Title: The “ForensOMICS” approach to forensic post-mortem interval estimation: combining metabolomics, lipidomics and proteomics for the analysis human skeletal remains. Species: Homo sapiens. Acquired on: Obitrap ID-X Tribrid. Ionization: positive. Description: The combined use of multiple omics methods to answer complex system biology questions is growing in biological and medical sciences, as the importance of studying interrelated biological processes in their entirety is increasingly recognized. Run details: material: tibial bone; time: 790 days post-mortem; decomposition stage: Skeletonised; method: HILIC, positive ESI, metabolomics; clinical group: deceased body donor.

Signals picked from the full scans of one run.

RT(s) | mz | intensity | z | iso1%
593 | 913.4757 | 8.2e4 | 1 | 38
593 | 371.1923 | 7.3e4 | - | -
593 | 635.3133 | 6.6e4 | - | -
593 | 317.1814 | 6.5e4 | - | -
594 | 535.2588 | 1.2e5 | - | -
594 | 464.2226 | 1.1e5 | - | -
594 | 328.1970 | 6.8e4 | - | -
595 | 281.1215 | 2.6e5 | 1 | 8
595 | 603.2849 | 8.9e4 | 1 | 25
595 | 203.1135 | 2.2e5 | - | -
595 | 299.1708 | 1.7e5 | 1 | 13
595 | 259.1396 | 1.4e5 | - | -
595 | 357.1878 | 8.9e4 | - | -
596 | 469.2400 | 2.7e5 | 1 | 25
596 | 321.1527 | 1.7e5 | - | -
596 | 302.1817 | 1.3e5 | - | -
597 | 449.2117 | 1.5e5 | - | -
597 | 198.0846 | 9.2e4 | - | -
597 | 452.2501 | 9.1e4 | - | -
597 | 730.3117 | 7.6e4 | - | -
597 | 572.3027 | 7.5e4 | - | -
597 | 548.2794 | 7.1e4 | - | -
597 | 427.2297 | 7.0e4 | - | -
597 | 726.3765 | 6.9e4 | - | -
597 | 590.2898 | 6.5e4 | - | -
597 | 174.4592 | 8.1e4 | - | -
597 | 614.3133 | 6.3e4 | 1 | 45
598 | 168.0740 | 2.4e5 | - | -
598 | 456.2450 | 1.7e5 | - | -
598 | 566.2921 | 1.3e5 | 1 | 54
598 | 420.1852 | 1.1e5 | - | -
598 | 510.2667 | 9.3e4 | 1 | 24
598 | 527.2816 | 6.6e4 | - | -
598 | 549.2754 | 6.3e4 | - | -
599 | 453.2455 | 2.6e5 | - | -
599 | 359.1923 | 2.5e5 | 1 | 16
599 | 118.0860 | 2.3e5 | - | -
599 | 356.1926 | 2.2e5 | - | -
599 | 378.1749 | 2.1e5 | 1 | 16
599 | 231.1447 | 2.0e5 | - | -
599 | 287.2185 | 1.8e5 | - | -
599 | 532.2500 | 1.4e5 | 1 | 26
599 | 324.1637 | 1.4e5 | - | -
599 | 437.2115 | 1.3e5 | - | -
599 | 189.0866 | 1.1e5 | - | -
599 | 429.2928 | 9.5e4 | - | -
599 | 623.4513 | 9.4e4 | - | -
599 | 613.3299 | 8.7e4 | - | -
599 | 681.3558 | 8.3e4 | - | -
599 | 382.2562 | 7.6e4 | - | -
599 | 689.9922 | 7.4e4 | - | -
599 | 381.1745 | 7.1e4 | - | -
599 | 631.3163 | 6.6e4 | - | -
600 | 253.1266 | 1.6e5 | - | -
601 | 357.1765 | 3.5e5 | 1 | 13
601 | 475.2271 | 2.8e5 | 1 | 21
601 | 484.2033 | 1.8e5 | 1 | 20
601 | 430.2291 | 1.6e5 | - | -
601 | 564.2742 | 1.4e5 | 1 | 35
601 | 386.2035 | 1.1e5 | - | -
601 | 315.1769 | 1.0e5 | - | -
601 | 591.2858 | 9.4e4 | - | -
601 | 542.2923 | 8.9e4 | 1 | 49
601 | 547.2591 | 8.4e4 | - | -
601 | 408.1853 | 8.2e4 | - | -
601 | 340.1588 | 7.2e4 | - | -
601 | 577.2707 | 7.2e4 | - | -
601 | 404.1903 | 1.9e5 | 1 | 28
601 | 394.1695 | 1.4e5 | - | -
601 | 345.1766 | 1.2e5 | - | -
601 | 520.2480 | 1.1e5 | - | -
601 | 352.1588 | 1.1e5 | - | -
601 | 581.2555 | 1.1e5 | 1 | 31
601 | 558.2873 | 7.7e4 | - | -
601 | 752.3933 | 7.7e4 | 1 | 62
601 | 330.1766 | 6.7e4 | - | -
601 | 570.2886 | 6.6e4 | - | -
602 | 506.2326 | 9.4e4 | 1 | 29
602 | 531.2529 | 2.9e5 | - | -
602 | 343.2086 | 1.0e5 | - | -
602 | 539.2816 | 7.8e4 | - | -
602 | 644.3120 | 7.6e4 | - | -
602 | 491.2220 | 6.5e4 | - | -
603 | 370.2085 | 9.1e4 | - | -
603 | 560.2791 | 6.8e4 | - | -
603 | 229.1178 | 6.5e4 | - | -
604 | 435.1959 | 3.4e5 | 1 | 19
604 | 413.2142 | 2.5e5 | 1 | 19
604 | 509.2709 | 2.2e5 | - | -
604 | 392.1906 | 1.7e5 | - | -
604 | 269.1215 | 1.3e5 | - | -
604 | 689.3324 | 1.3e5 | - | -
604 | 505.2377 | 1.2e5 | - | -
604 | 443.2246 | 1.1e5 | 1 | 30
604 | 617.3003 | 8.0e4 | - | -
604 | 667.3496 | 8.0e4 | - | -
604 | 636.3350 | 7.2e4 | - | -
604 | 652.3410 | 6.6e4 | 2 | 45
604 | 295.1371 | 1.8e5 | - | -
604 | 454.2293 | 1.8e5 | - | -
604 | 323.1319 | 1.7e5 | - | -
604 | 511.2501 | 1.7e5 | 1 | 25
604 | 478.2379 | 1.0e5 | 1 | 22
604 | 483.2555 | 1.0e5 | - | -
604 | 357.1880 | 9.7e4 | - | -
604 | 385.2082 | 9.6e4 | - | -
604 | 632.3114 | 8.2e4 | - | -
604 | 456.2562 | 7.9e4 | - | -
604 | 584.3029 | 7.6e4 | 1 | 55
604 | 756.9000 | 6.7e4 | 2 | 75
604 | 667.9795 | 6.3e4 | - | -
605 | 275.1708 | 8.8e4 | - | -
606 | 132.0652 | 1.9e5 | - | -
606 | 274.1392 | 1.1e5 | - | -
606 | 490.2381 | 1.0e5 | - | -
606 | 494.2325 | 8.8e4 | - | -
607 | 485.2349 | 1.1e5 | - | -
607 | 428.2135 | 8.0e4 | - | -
607 | 455.3086 | 7.2e4 | - | -
608 | 384.2719 | 1.5e5 | 1 | 20
608 | 830.4055 | 7.4e4 | 1 | 45
608 | 423.1962 | 6.5e4 | - | -
608 | 443.3084 | 6.5e4 | - | -
608 | 274.0916 | 3.0e5 | 1 | 11
608 | 314.0841 | 1.8e5 | - | -
608 | 296.1324 | 1.5e5 | - | -
608 | 402.1981 | 1.5e5 | 1 | 19
608 | 499.2506 | 1.2e5 | 1 | 26
608 | 773.3850 | 1.1e5 | 1 | 38
608 | 366.1749 | 9.0e4 | - | -
608 | 336.0661 | 8.6e4 | - | -
608 | 500.3300 | 6.7e4 | - | -
608 | 623.3140 | 6.6e4 | - | -
608 | 564.2746 | 6.5e4 | - | -
608 | 479.2227 | 6.3e4 | - | -
609 | 260.1348 | 1.0e5 | - | -
609 | 266.1107 | 1.9e5 | - | -
609 | 230.1971 | 1.2e5 | - | -
610 | 526.2613 | 1.1e5 | 1 | 30
610 | 218.1132 | 8.0e4 | - | -
611 | 203.0400 | 1.5e5 | - | -
611 | 325.9802 | 6.6e4 | - | -
611 | 414.1983 | 2.8e5 | 1 | 17
611 | 475.2271 | 1.8e5 | - | -
611 | 453.2453 | 1.2e5 | 1 | 25
612 | 352.1589 | 2.4e5 | 1 | 10
612 | 189.1343 | 2.0e5 | - | -
612 | 485.2500 | 1.0e5 | 1 | 30
612 | 434.2007 | 1.0e5 | - | -
612 | 464.2225 | 1.0e5 | - | -
612 | 469.2516 | 7.2e4 | - | -
612 | 419.2012 | 6.9e4 | - | -
612 | 412.2190 | 9.9e4 | - | -
614 | 510.2664 | 1.4e5 | 1 | 36
614 | 116.0703 | 2.1e5 | - | -
614 | 393.1859 | 1.8e5 | - | -
614 | 217.0556 | 1.6e5 | - | -
614 | 341.1251 | 1.3e5 | - | -
614 | 532.2484 | 1.2e5 | 1 | 19
614 | 511.3338 | 9.3e4 | - | -
614 | 669.8769 | 9.0e4 | 2 | 41
614 | 195.0737 | 8.2e4 | - | -
614 | 603.2853 | 7.8e4 | 1 | 30
614 | 520.2485 | 7.7e4 | - | -
614 | 371.2039 | 7.0e4 | - | -
614 | 696.3663 | 6.6e4 | - | -
614 | 774.3959 | 6.5e4 | - | -
614 | 854.4380 | 6.5e4 | 2 | 62
615 | 556.2865 | 1.8e5 | 1 | 36
615 | 315.1658 | 9.4e4 | - | -
615 | 422.2011 | 9.1e4 | - | -
615 | 259.1396 | 8.8e4 | - | -
615 | 592.2819 | 8.1e4 | - | -
615 | 521.2445 | 7.5e4 | - | -
615 | 524.2820 | 7.3e4 | 1 | 48
615 | 452.2225 | 6.4e4 | - | -
615 | 546.2639 | 1.1e5 | 1 | 21
615 | 591.2854 | 1.1e5 | - | -
615 | 597.2990 | 9.3e4 | - | -
615 | 443.2362 | 8.7e4 | - | -
615 | 457.2404 | 8.7e4 | 1 | 27
615 | 534.2640 | 6.6e4 | - | -
616 | 539.2817 | 8.4e4 | - | -
616 | 380.2405 | 8.0e4 | - | -
617 | 130.1587 | 2.5e5 | - | -
617 | 260.1235 | 2.0e5 | - | -
617 | 343.2085 | 1.1e5 | - | -
617 | 443.2242 | 6.9e4 | - | -
617 | 540.2794 | 6.4e4 | - | -
618 | 228.1814 | 2.3e5 | 1 | 13
618 | 357.1765 | 1.7e5 | - | -
618 | 203.1022 | 6.4e4 | - | -
618 | 463.2272 | 1.5e5 | 1 | 23
619 | 308.1210 | 1.1e5 | - | -
619 | 441.2451 | 1.4e5 | - | -
619 | 147.0761 | 1.2e5 | - | -
619 | 760.3696 | 8.0e4 | 1 | 33
619 | 191.0399 | 7.5e4 | - | -
619 | 358.2557 | 7.5e4 | - | -
619 | 495.7951 | 7.3e4 | - | -
619 | 694.3606 | 6.4e4 | - | -
620 | 281.1214 | 3.3e5 | 1 | 14
620 | 435.1957 | 1.2e5 | - | -
620 | 442.2291 | 1.2e5 | - | -
620 | 274.1391 | 1.0e5 | - | -
620 | 582.2867 | 8.7e4 | 1 | 31
620 | 400.2187 | 7.8e4 | - | -
621 | 141.9583 | 1.5e5 | - | -
621 | 454.2291 | 7.0e4 | - | -
621 | 412.2663 | 6.4e4 | - | -
621 | 300.1659 | 1.3e5 | - | -
621 | 449.2113 | 1.2e5 | - | -
621 | 500.3297 | 8.5e4 | - | -
621 | 704.3323 | 8.0e4 | - | -
621 | 621.2950 | 6.7e4 | 1 | 63
622 | 506.2325 | 2.1e5 | 1 | 17
622 | 244.1286 | 1.5e5 | 1 | 24
622 | 173.4585 | 1.4e5 | - | -
622 | 512.3292 | 9.9e4 | 1 | 23
622 | 331.1605 | 9.5e4 | - | -
622 | 521.2433 | 7.9e4 | - | -
622 | 639.3089 | 6.3e4 | - | -
622 | 608.3026 | 9.8e4 | 1 | 31
622 | 327.7052 | 6.8e4 | - | -
622 | 585.2985 | 6.7e4 | - | -
623 | 423.1961 | 8.4e4 | - | -
623 | 546.2635 | 1.5e5 | 1 | 34
624 | 532.2481 | 1.6e5 | 1 | 31
625 | 287.2436 | 2.0e5 | - | -
625 | 393.1859 | 1.2e5 | - | -
625 | 510.2665 | 9.7e4 | 1 | 20
625 | 535.2590 | 6.9e4 | 1 | 34
625 | 285.1552 | 3.3e5 | 1 | 13
625 | 307.1371 | 3.3e5 | 1 | 15
625 | 382.2563 | 3.1e5 | 1 | 16
625 | 442.2770 | 1.2e5 | 1 | 18
625 | 485.2350 | 9.6e4 | - | -
625 | 576.2744 | 9.3e4 | - | -
625 | 512.2535 | 6.8e4 | - | -
625 | 484.2512 | 6.4e4 | - | -
627 | 511.2503 | 2.6e5 | - | -
627 | 125.9860 | 1.9e5 | - | -
627 | 437.2116 | 1.2e5 | 1 | 24
627 | 141.9583 | 1.1e5 | - | -
627 | 415.2299 | 1.1e5 | - | -
627 | 200.1754 | 1.0e5 | - | -
627 | 441.2939 | 9.5e4 | - | -
627 | 372.1876 | 9.1e4 | - | -
627 | 467.2221 | 8.0e4 | - | -
627 | 476.2223 | 7.7e4 | - | -
627 | 398.2033 | 7.0e4 | - | -
627 | 394.1696 | 6.7e4 | - | -
627 | 287.2185 | 2.0e5 | 1 | 10
627 | 173.4610 | 1.3e5 | - | -
627 | 663.3177 | 7.7e4 | - | -
627 | 494.2331 | 7.4e4 | - | -
628 | 225.0954 | 1.3e5 | - | -
629 | 189.0866 | 3.5e5 | 1 | 8
629 | 409.1807 | 7.0e4 | - | -
629 | 489.2801 | 7.0e4 | - | -
629 | 488.7875 | 6.3e4 | - | -
630 | 512.3296 | 1.0e5 | - | -
630 | 260.1235 | 1.3e5 | - | -
630 | 255.1058 | 1.1e5 | - | -
630 | 376.7244 | 7.0e4 | - | -
630 | 184.0688 | 6.8e4 | - | -
630 | 414.1981 | 6.4e4 | - | -
631 | 378.1748 | 3.1e5 | 1 | 14
631 | 356.1926 | 1.9e5 | 1 | 15
631 | 603.2853 | 7.9e4 | 1 | 32
631 | 608.3506 | 6.3e4 | 2 | 95
632 | 301.1500 | 8.1e4 | - | -
632 | 130.1587 | 2.2e5 | - | -
632 | 388.1826 | 9.5e4 | - | -
633 | 259.1395 | 1.4e5 | - | -
633 | 220.9341 | 7.7e4 | - | -
633 | 281.1214 | 1.9e5 | - | -
633 | 365.1054 | 8.7e4 | - | -
633 | 435.1957 | 7.2e4 | - | -
634 | 130.1587 | 2.7e5 | - | -
634 | 414.2821 | 1.6e5 | - | -
634 | 520.3317 | 1.6e5 | - | -
634 | 615.9552 | 1.3e5 | - | -
634 | 173.4610 | 1.2e5 | - | -
634 | 571.9295 | 1.1e5 | - | -
634 | 549.9164 | 9.2e4 | - | -
634 | 689.4903 | 9.0e4 | - | -
634 | 667.4778 | 7.8e4 | - | -
634 | 388.2301 | 7.7e4 | - | -
634 | 320.1267 | 7.5e4 | - | -
634 | 739.3725 | 7.2e4 | - | -
634 | 792.0592 | 6.9e4 | - | -
634 | 540.3039 | 6.7e4 | - | -
634 | 505.3888 | 6.7e4 | - | -
634 | 755.5295 | 6.6e4 | 2 | 53
634 | 712.0055 | 6.3e4 | - | -
635 | 118.0859 | 2.1e5 | - | -
635 | 637.4670 | 1.3e5 | 2 | 109
635 | 681.9947 | 1.2e5 | - | -
635 | 748.0337 | 8.4e4 | - | -
635 | 769.5451 | 8.4e4 | 1 | 45
635 | 583.8343 | 8.1e4 | 2 | 63
635 | 704.0078 | 8.1e4 | - | -
635 | 369.2244 | 8.1e4 | - | -
635 | 523.2266 | 7.9e4 | - | -
635 | 526.2612 | 7.9e4 | - | -
635 | 354.2492 | 6.9e4 | - | -
635 | 177.0865 | 6.8e4 | - | -
635 | 376.2319 | 6.6e4 | - | -
636 | 317.1925 | 1.3e5 | - | -
637 | 286.1392 | 2.0e5 | 1 | 12
637 | 511.2502 | 1.7e5 | 1 | 25
637 | 510.2664 | 1.3e5 | - | -
637 | 517.7898 | 1.1e5 | 2 | 84
637 | 532.2482 | 1.0e5 | - | -
637 | 304.1869 | 9.9e4 | 2 | 26
637 | 379.1702 | 8.2e4 | - | -
637 | 577.3082 | 7.8e4 | - | -
638 | 283.1873 | 2.2e5 | 1 | 15
638 | 378.2250 | 8.6e4 | - | -
638 | 453.7614 | 6.5e4 | 2 | 46
640 | 398.2032 | 1.1e5 | - | -
640 | 141.9582 | 1.8e5 | - | -
640 | 258.1096 | 1.7e5 | - | -
640 | 203.1023 | 1.3e5 | - | -
641 | 281.1215 | 1.8e5 | 1 | 13
641 | 405.2348 | 1.2e5 | - | -
641 | 484.3236 | 9.0e4 | - | -
641 | 331.1606 | 8.4e4 | - | -
641 | 429.2089 | 7.7e4 | - | -
641 | 420.1853 | 6.3e4 | - | -
642 | 357.1766 | 1.4e5 | 1 | 20
642 | 495.2556 | 8.4e4 | - | -
642 | 130.0496 | 7.2e4 | - | -
642 | 130.1587 | 2.3e5 | - | -
642 | 125.9860 | 2.1e5 | - | -
642 | 344.2402 | 1.1e5 | 1 | 19
642 | 791.5584 | 7.0e4 | - | -
642 | 166.0529 | 6.9e4 | - | -
643 | 453.2928 | 1.5e5 | 1 | 13
643 | 342.1769 | 1.3e5 | - | -
643 | 260.1236 | 9.1e4 | - | -
643 | 364.1588 | 9.0e4 | - | -
643 | 227.1498 | 6.9e4 | - | -
643 | 415.2774 | 6.7e4 | - | -
643 | 317.1450 | 6.7e4 | - | -
643 | 461.2663 | 6.4e4 | 2 | 62
643 | 354.2245 | 6.4e4 | - | -
644 | 154.1336 | 2.8e5 | 1 | 9
644 | 220.1052 | 2.7e5 | 1 | 10
644 | 439.2773 | 1.2e5 | - | -
644 | 439.2295 | 1.2e5 | 1 | 22
644 | 301.1501 | 9.3e4 | - | -
646 | 345.2241 | 2.1e5 | 1 | 17
646 | 435.1959 | 1.1e5 | - | -
646 | 427.2772 | 8.0e4 | - | -
646 | 469.2636 | 7.8e4 | 2 | 50
646 | 413.2141 | 7.4e4 | - | -
646 | 358.1718 | 7.1e4 | - | -
646 | 650.3424 | 6.4e4 | 2 | 87
646 | 377.2222 | 6.4e4 | - | -
647 | 485.2347 | 1.4e5 | 1 | 22
647 | 440.2136 | 1.2e5 | 1 | 26
647 | 278.0800 | 9.1e4 | - | -
647 | 414.1981 | 6.4e4 | - | -
647 | 532.2480 | 8.1e4 | - | -
647 | 416.2613 | 6.8e4 | - | -
648 | 112.0866 | 6.6e4 | - | -
649 | 379.2089 | 2.3e5 | 1 | 20
649 | 425.2867 | 8.4e4 | - | -
650 | 356.2401 | 2.4e5 | 1 | 13
650 | 118.0859 | 1.6e5 | - | -
650 | 572.2812 | 7.9e4 | - | -
650 | 188.1754 | 7.5e4 | - | -
650 | 567.2876 | 6.7e4 | - | -
650 | 511.2501 | 7.3e4 | 1 | 39
651 | 630.3462 | 9.1e4 | 2 | 61
651 | 344.2402 | 8.2e4 | - | -
652 | 202.1658 | 1.6e5 | - | -
652 | 580.2478 | 6.9e4 | - | -
653 | 184.9851 | 1.7e5 | - | -
653 | 494.8112 | 1.4e5 | - | -
653 | 303.8831 | 1.2e5 | - | -
653 | 139.9876 | 1.0e5 | - | -
653 | 471.7951 | 9.2e4 | - | -
653 | 501.2452 | 8.9e4 | 1 | 29
653 | 186.9806 | 8.2e4 | - | -
653 | 306.8919 | 7.3e4 | - | -
653 | 143.9586 | 7.1e4 | - | -
653 | 517.7903 | 9.9e4 | 1 | 24
654 | 257.1967 | 1.8e5 | - | -
654 | 273.2028 | 6.4e4 | - | -
655 | 279.1788 | 6.3e4 | - | -
655 | 118.0859 | 1.8e5 | 1 | 7
655 | 343.1608 | 1.8e5 | 1 | 16
655 | 391.2194 | 1.3e5 | 2 | 29
656 | 328.2333 | 1.2e5 | 1 | 17
656 | 568.2712 | 1.0e5 | 1 | 38
656 | 454.7507 | 6.7e4 | 2 | 43
657 | 414.1980 | 1.2e5 | - | -
